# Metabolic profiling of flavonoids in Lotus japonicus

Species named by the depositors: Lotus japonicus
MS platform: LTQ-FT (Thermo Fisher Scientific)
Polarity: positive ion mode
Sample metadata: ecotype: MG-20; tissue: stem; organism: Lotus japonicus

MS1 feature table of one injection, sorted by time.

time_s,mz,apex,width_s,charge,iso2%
1096,423.1285,8.5e3,11,-,-
1097,427.2073,3.8e4,7,1,-
1097,587.2444,1.4e4,11,-,-
1097,454.1706,3.3e4,8,1,-
1097,620.7309,1.2e4,6,2,-
1098,425.1856,3.7e4,9,1,-
1098,212.5965,1.3e4,9,2,-
1098,372.2380,1.1e4,23,-,-
1098,309.9974,1.1e4,10,-,-
1098,570.1789,1.1e4,10,-,-
1098,1266.7728,1.0e4,21,-,-
1099,282.0947,2.6e4,9,-,-
1099,630.2001,1.9e4,14,1,-
1099,212.5955,1.6e4,8,2,-
1099,685.2808,1.4e4,14,-,-
1099,558.1574,1.3e4,13,1,59
1099,414.2790,8.5e3,5,-,-
1100,714.2343,1.7e4,14,1,-
1102,342.1158,2.9e4,13,-,-
1102,575.2444,2.1e4,12,1,-
1102,628.2174,1.6e4,15,1,-
1102,249.2059,1.0e4,6,-,-
1102,485.2046,8.8e3,10,-,-
1103,552.1427,1.9e4,11,1,-
1103,550.1635,1.1e4,17,-,-
1104,405.2076,8.8e3,230,-,-
1106,342.1157,3.7e4,4,-,-
1106,282.0947,1.3e4,8,-,-
1112,308.0005,1.2e4,19,-,-
1112,485.2049,1.1e4,16,1,-
1112,1139.6498,8.9e3,33,1,-
1113,1310.4383,1.4e4,11,1,25
1113,249.2059,9.3e3,8,-,-
1115,661.2423,3.5e4,20,1,6
1115,539.1915,9.0e3,16,-,-
1116,358.0897,9.6e3,23,-,-
1117,490.1917,1.1e4,10,1,-
1119,235.1803,9.8e3,11,-,-
1120,308.0002,1.2e4,5,1,-
1120,818.9811,1.1e4,28,1,32
1122,293.6225,1.9e4,8,2,-
1122,814.9869,1.9e4,27,1,91
1122,293.6237,1.5e4,8,2,-
1122,763.2738,9.0e3,8,-,-
1122,293.6202,9.0e3,9,2,-
1122,812.9895,8.6e3,31,-,-
1124,444.1407,1.2e4,8,1,-
1124,235.1802,1.1e4,6,-,-
1124,865.3053,9.0e3,7,1,-
1125,378.0350,2.0e4,37,-,-
1126,376.0379,2.0e4,25,-,-
1126,460.1213,1.3e4,13,-,-
1126,249.2058,1.2e4,13,-,-
1126,422.1654,8.9e3,8,-,-
1127,271.1878,1.1e4,15,1,-
1130,308.0004,1.4e4,13,-,-
1132,235.1802,1.3e4,10,1,-
1132,1123.6320,1.1e4,225,-,-
1133,309.9974,1.4e4,27,1,-
1136,545.2313,1.1e4,9,1,-
1137,378.0349,2.2e4,51,-,-
1137,279.1549,1.8e4,14,-,-
1139,284.1103,2.3e4,14,1,-
1139,449.2239,9.3e3,12,-,-
1140,543.2157,2.5e4,8,1,-
1140,376.0379,2.3e4,14,-,-
1140,409.6463,1.3e4,8,2,-
1141,539.7001,1.6e4,9,2,-
1141,588.2156,1.2e4,10,-,-
1141,304.6419,8.7e3,14,2,-
1142,308.0003,1.6e4,10,-,-
1142,304.6405,1.1e4,56,2,-
1144,521.2336,1.9e4,12,1,-
1145,270.5990,1.1e4,19,2,-
1146,278.1424,2.1e4,7,-,-
1146,298.0685,2.1e4,19,-,-
1146,425.1916,1.4e4,21,-,-
1147,283.0979,2.4e4,16,-,-
1147,309.9975,1.9e4,17,1,-
1148,260.1126,1.3e4,8,-,-
1148,249.2058,1.2e4,12,-,-
1148,269.3479,8.5e3,12,-,-
1148,490.6730,8.5e3,9,-,-
1149,421.6206,2.3e4,19,2,-
1149,563.1823,2.2e4,22,1,-
1149,547.1807,1.8e4,22,-,-
1149,270.6004,1.7e4,18,2,-
1149,530.2027,1.6e4,17,2,-
1149,441.2076,1.6e4,9,-,-
1149,546.1673,1.6e4,17,-,-
1149,466.1298,1.1e4,18,-,-
1149,439.1920,1.0e4,23,-,-
1149,446.1236,9.8e3,19,-,-
1149,269.3468,9.8e3,18,-,-
1149,581.1397,8.5e3,15,-,-
1149,416.6189,8.3e3,12,-,-
1149,269.0960,1.9e4,18,-,-
1149,552.6743,1.5e4,8,-,-
1149,273.0890,8.6e3,16,-,-
1149,540.1879,8.4e3,18,2,-
1150,422.1655,2.6e4,17,-,-
1150,519.2089,2.5e4,15,1,-
1150,259.6093,1.3e4,14,2,-
1150,543.1760,1.3e4,22,-,-
1150,269.0947,1.2e4,17,2,-
1150,308.0003,1.2e4,11,-,-
1150,259.6104,1.1e4,7,2,-
1151,545.6741,1.6e4,15,-,-
1151,260.1126,1.4e4,12,-,-
1151,675.7302,1.3e4,14,-,-
1151,540.6120,1.1e4,18,-,-
1151,546.6691,8.8e3,14,-,-
1152,422.6199,1.4e4,20,-,-
1153,541.1899,3.2e4,19,-,-
1153,417.1268,2.4e4,18,-,-
1153,572.1294,2.1e4,22,-,-
1153,420.1433,1.5e4,42,-,-
1153,548.1760,9.4e3,14,-,-
1154,739.1973,2.5e4,11,1,-
1154,551.6746,2.1e4,17,-,-
1154,486.2079,1.9e4,11,-,-
1154,607.1441,1.5e4,14,-,-
1154,521.6866,9.9e3,11,-,-
1155,550.6766,3.1e4,18,-,-
1155,279.0856,9.3e3,6,-,-
1156,508.1899,2.4e4,13,1,-
1156,309.9975,1.5e4,9,-,-
1156,408.6326,1.3e4,6,-,-
1156,270.6014,1.2e4,7,-,-
1156,545.1801,1.2e4,5,-,-
1157,402.1368,3.1e4,10,-,-
1157,611.2869,1.1e4,49,-,-
1158,811.9183,1.5e4,76,-,-
1159,397.1814,1.4e4,10,-,-
1159,279.0860,8.8e3,4,-,-
1159,405.2076,8.7e3,8,2,-
1159,468.6599,8.4e3,7,-,-
1160,408.1499,1.6e4,22,1,-
1160,308.0004,1.5e4,14,-,-
1161,476.1885,1.0e4,11,-,-
1162,570.7099,1.5e4,6,2,-
1162,304.6404,1.1e4,35,-,-
1163,606.2363,1.3e4,10,-,-
1164,376.0379,2.5e4,27,-,-
1164,347.1310,1.4e4,9,-,-
1164,309.9973,1.2e4,4,1,-
1164,342.1750,1.1e4,5,1,-
1166,271.1878,1.2e4,7,-,-
1167,235.1803,1.3e4,10,1,-
1167,249.2058,1.2e4,24,-,-
1168,814.9869,1.6e4,15,1,-
1168,818.9811,9.2e3,16,1,41
1168,1118.7201,9.0e3,28,-,-
1170,309.9974,1.5e4,16,-,-
1171,816.9838,1.6e4,15,1,-
1171,561.8391,9.6e3,30,2,-
1172,1125.6824,2.6e4,343,1,-
1172,271.1878,1.3e4,11,-,-
1172,595.1289,8.4e3,14,1,-
1176,308.0003,1.3e4,18,-,-
1176,501.2051,1.1e4,5,1,-
1176,388.6414,1.0e4,5,2,-
1177,518.1941,1.7e4,5,2,-
1177,573.1381,8.6e3,6,-,-
1178,540.6119,1.0e4,27,-,-
1180,422.1221,1.4e4,28,-,-
1181,867.2117,3.8e4,14,1,13
1181,283.0979,3.3e4,6,-,-
1181,269.0958,2.8e4,16,2,-
1181,543.1760,2.2e4,29,-,-
1181,414.1368,1.8e4,11,-,-
1182,538.6829,2.4e4,7,-,-
1182,422.1589,2.3e4,5,-,-
1182,298.0684,2.0e4,3,-,-
1183,530.2024,1.4e4,25,-,-
1183,564.1850,1.0e4,4,-,-
1184,279.0858,1.8e4,7,-,-
1184,416.6188,1.2e4,25,-,-
1184,552.6743,1.1e4,24,-,-
1184,538.1754,9.3e3,10,-,-
1185,539.6961,1.6e4,12,-,-
1185,521.2233,1.6e4,15,-,-
1185,400.6502,9.4e3,28,-,-
1185,204.3191,9.1e3,22,-,-
1186,520.2118,2.1e4,8,1,-
1186,497.6516,2.0e4,5,-,-
1186,211.0826,1.9e4,14,-,-
1186,269.0939,1.5e4,8,-,-
1186,269.3468,1.4e4,21,-,-
1187,739.1969,3.0e4,11,1,-
1187,843.3225,3.0e4,10,1,-
1187,519.2020,1.4e4,13,-,-
1187,540.1875,1.4e4,7,-,-
1187,420.1432,1.1e4,6,-,-
1187,242.1021,1.1e4,17,-,-
1187,607.1444,1.1e4,8,-,-
1187,287.0724,1.0e4,10,-,-
1187,235.1803,8.3e3,6,-,-
1188,541.1897,3.2e4,16,-,-
1188,270.6000,1.8e4,19,-,-
1188,619.7200,1.0e4,5,-,-
1189,860.3486,2.5e4,9,1,-
1189,211.0814,1.4e4,16,-,-
1190,538.6831,2.6e4,14,-,-
1190,298.0685,2.4e4,10,-,-
1190,489.6651,2.1e4,11,-,-
1190,619.2178,1.7e4,16,-,-
1190,270.6008,1.6e4,14,-,-
1190,584.2180,1.6e4,11,-,-
1190,211.0837,1.5e4,11,-,-
1190,308.0001,1.2e4,6,-,-
1191,681.2702,1.9e4,10,-,-
1192,279.0861,1.7e4,8,-,-
1192,439.1854,1.2e4,10,-,-
1192,261.1137,8.8e3,16,-,-
1193,551.1729,2.9e4,19,-,-
1193,409.6422,1.6e4,16,-,-
1193,415.6274,9.8e3,13,2,-
1193,204.3199,8.9e3,17,-,-
1194,269.0964,2.9e4,24,-,-
1194,421.1239,2.3e4,13,-,-
1194,531.1968,1.5e4,17,-,-
1194,308.0002,1.3e4,4,-,-
1194,667.7436,1.1e4,18,-,-
1194,235.1803,9.6e3,10,-,-
1195,408.6328,1.8e4,7,-,-
1195,546.1674,1.2e4,26,-,-
1196,417.1267,3.6e4,26,2,-
1196,421.6206,3.6e4,26,-,-
1196,551.6746,2.2e4,10,2,-
1196,279.0861,1.7e4,8,-,-
1196,545.6739,1.7e4,21,-,-
1196,204.3203,9.6e3,8,-,-
1198,298.0684,1.7e4,8,-,-
1198,287.0725,1.1e4,7,-,-
1198,270.6015,9.5e3,9,-,-
1198,270.5974,8.7e3,25,-,-
1199,422.6199,2.1e4,20,2,-
1199,436.1381,1.1e4,72,-,-
1199,269.3469,1.1e4,10,-,-
1199,547.1823,1.1e4,7,-,-
1199,449.2242,8.9e3,6,-,-
1200,563.1822,2.7e4,29,-,-
1200,572.1294,2.5e4,13,-,-
1200,308.0004,1.2e4,5,-,-
1200,420.1433,8.4e3,10,-,-
1204,376.0378,2.2e4,27,-,-
1204,309.9974,1.5e4,10,-,-
1204,235.1803,8.7e3,6,-,-
1205,308.0004,1.6e4,10,-,-
1205,546.2764,1.2e4,10,1,-
1206,271.1875,1.3e4,8,-,-
1206,890.3666,9.7e3,10,-,-
1210,277.1392,2.8e4,4,-,-
1210,235.1802,1.3e4,7,-,-
1212,376.0378,2.2e4,6,-,-
1215,271.1877,1.3e4,14,-,-
1217,444.1473,8.9e3,12,-,-
1219,446.1630,3.6e4,10,1,-
1222,309.9974,1.4e4,17,-,-
1223,376.0378,2.3e4,17,-,-
1223,277.1391,2.2e4,11,-,-
1223,308.0004,1.6e4,23,-,-
1230,249.2058,1.4e4,34,-,-
1231,277.1391,1.7e4,7,-,-
1233,411.1971,2.0e4,9,1,-
1233,416.1525,1.6e4,9,1,-
1234,378.0349,2.4e4,46,-,-
1234,271.1877,1.5e4,23,-,-
1234,235.1803,1.5e4,41,1,-
1237,249.2058,1.1e4,9,1,-
1238,309.9974,1.5e4,19,-,-
1238,308.0003,1.4e4,12,-,-
1240,277.1392,1.4e4,15,-,-
1240,611.1390,9.1e3,14,1,-
1241,722.2070,8.7e3,22,1,-
1243,586.1220,1.3e4,9,1,-
1251,271.1878,1.7e4,18,-,-
1252,282.0946,9.7e3,25,-,-
1253,249.2058,1.5e4,24,-,-
1254,308.0003,1.5e4,6,-,-
1256,277.1392,1.3e4,11,-,-
1259,309.9974,1.5e4,17,-,-
1260,271.1877,1.5e4,5,1,-
1262,441.2076,2.7e4,9,1,-
1264,380.0320,8.6e3,82,-,-
1265,308.0004,1.6e4,9,-,-
1265,460.1422,1.5e4,11,1,-
1266,455.1868,3.6e4,11,1,-
1266,746.2341,2.4e4,17,1,12
1266,235.1803,1.7e4,30,-,-
1266,751.1897,1.0e4,15,1,-
1271,271.1878,1.8e4,19,-,-
1274,541.1523,1.1e4,8,-,-
1274,277.1392,1.1e4,21,-,-
1278,1125.6821,2.7e4,168,-,-
1280,249.2058,1.4e4,19,-,-
1280,308.0004,1.4e4,16,-,-
1284,444.1473,2.9e4,11,1,-
1284,439.1920,2.6e4,12,1,-
1285,309.9974,1.5e4,20,-,-
1285,595.1286,1.0e4,8,1,-
1286,249.2058,1.3e4,12,-,-
1287,235.1803,1.4e4,19,1,-
1289,277.1391,9.9e3,6,-,-
1290,378.0349,2.4e4,93,-,-
1292,376.0378,2.2e4,57,-,-
1292,308.0004,1.5e4,11,-,-
1292,277.1391,8.9e3,7,-,-
1300,271.1877,1.8e4,16,-,-
1305,308.0003,1.6e4,13,-,-
1306,309.9974,1.4e4,21,-,-
1306,249.2057,1.3e4,5,-,-
1312,235.1802,1.7e4,13,1,-
1312,249.2058,1.5e4,12,-,-
1313,805.2022,1.2e4,8,1,-
1317,271.1877,2.0e4,27,-,-
1320,235.1803,1.5e4,14,1,-
1326,249.2058,1.3e4,12,1,-
1331,805.2023,3.8e4,9,1,11
1331,827.1841,1.3e4,8,1,-
1334,370.2950,2.4e4,17,1,-
1338,586.1220,2.6e4,8,1,-
1345,260.1126,2.1e4,18,-,-
1347,308.0004,1.4e4,27,-,-
1348,235.1803,1.6e4,25,1,-
1349,271.1878,1.6e4,21,-,-
1349,249.2058,1.2e4,19,1,-
1350,747.3039,3.4e4,9,1,9
1350,380.1913,2.6e4,12,1,-
1352,376.0379,2.3e4,21,-,-
1353,385.1420,1.1e4,9,-,-
1354,814.9867,3.6e4,6,1,93
1354,818.9814,2.0e4,5,1,36
1354,812.9898,1.5e4,5,-,-
1354,284.1096,1.3e4,3,-,-
1354,1118.7206,1.1e4,17,1,-
1354,401.1207,9.1e3,11,-,-
1355,309.9975,1.5e4,31,-,-
1355,249.2058,1.4e4,12,-,-
1356,607.2017,1.1e4,6,-,-
1356,411.6558,9.3e3,5,-,-
1356,304.6418,8.7e3,14,-,-
1357,541.2150,1.4e4,12,2,-
1359,285.1131,2.3e4,5,-,-
1359,271.1106,1.6e4,9,-,-
1359,277.1392,8.4e3,24,-,-
1360,423.6457,3.4e4,26,-,-
1360,573.2497,3.1e4,10,1,-
1361,556.2035,3.2e4,26,1,-
1361,578.2051,2.6e4,8,1,-
1361,612.1738,1.4e4,23,-,-
1361,549.7097,1.2e4,8,-,-
1361,414.1302,9.6e3,5,-,-
1362,415.1399,1.9e4,4,-,-
1362,550.1988,1.8e4,26,-,-
1362,433.1127,1.0e4,34,-,-
1362,757.2177,9.6e3,6,-,-
1363,424.6441,2.6e4,19,-,-
1363,567.2137,2.4e4,27,-,-
1363,551.2123,2.1e4,7,2,-
1363,534.2340,2.1e4,12,2,-
1363,808.3278,1.4e4,18,1,-
1363,540.9464,1.0e4,97,-,-
1364,673.7865,2.6e4,21,2,-
1364,411.6568,1.4e4,20,-,-
1364,554.1956,1.3e4,25,2,-
1364,425.6434,1.2e4,11,-,-
1364,555.2120,9.1e3,11,-,-
1365,430.1107,1.2e4,7,-,-
1365,275.1047,9.2e3,15,-,-
1365,262.1249,8.7e3,17,-,-
1365,207.0694,8.3e3,9,-,-
1366,260.1127,2.6e4,15,-,-
1366,392.1548,1.2e4,7,-,-
1366,412.6657,1.2e4,10,-,-
1366,271.3620,1.1e4,14,-,-
1366,420.6511,8.9e3,6,-,-
1367,280.1582,2.4e4,10,-,-
1367,212.0890,1.1e4,8,2,-
1367,803.3437,1.0e4,17,-,-
1367,476.6756,8.5e3,10,-,-
1367,412.1581,8.3e3,9,-,-
1368,262.1264,2.2e4,9,-,-
1368,212.0905,1.7e4,9,2,-
1368,442.2110,1.6e4,7,-,-
1368,685.3025,1.0e4,7,-,-
1369,272.6158,3.2e4,12,2,-
1369,702.1946,2.5e4,10,1,-
1369,543.7274,1.7e4,26,-,-
1369,899.2017,1.6e4,17,1,-
1369,212.0915,1.3e4,10,2,-
1369,612.1920,1.3e4,26,-,-
1369,561.2054,8.5e3,11,-,-
1369,300.0842,2.5e4,19,-,-
1369,548.1946,2.5e4,8,-,-
1369,271.1126,1.9e4,18,-,-
1369,556.7057,1.8e4,23,-,-
1369,260.1125,1.8e4,4,-,-
1369,325.1370,1.5e4,12,-,-
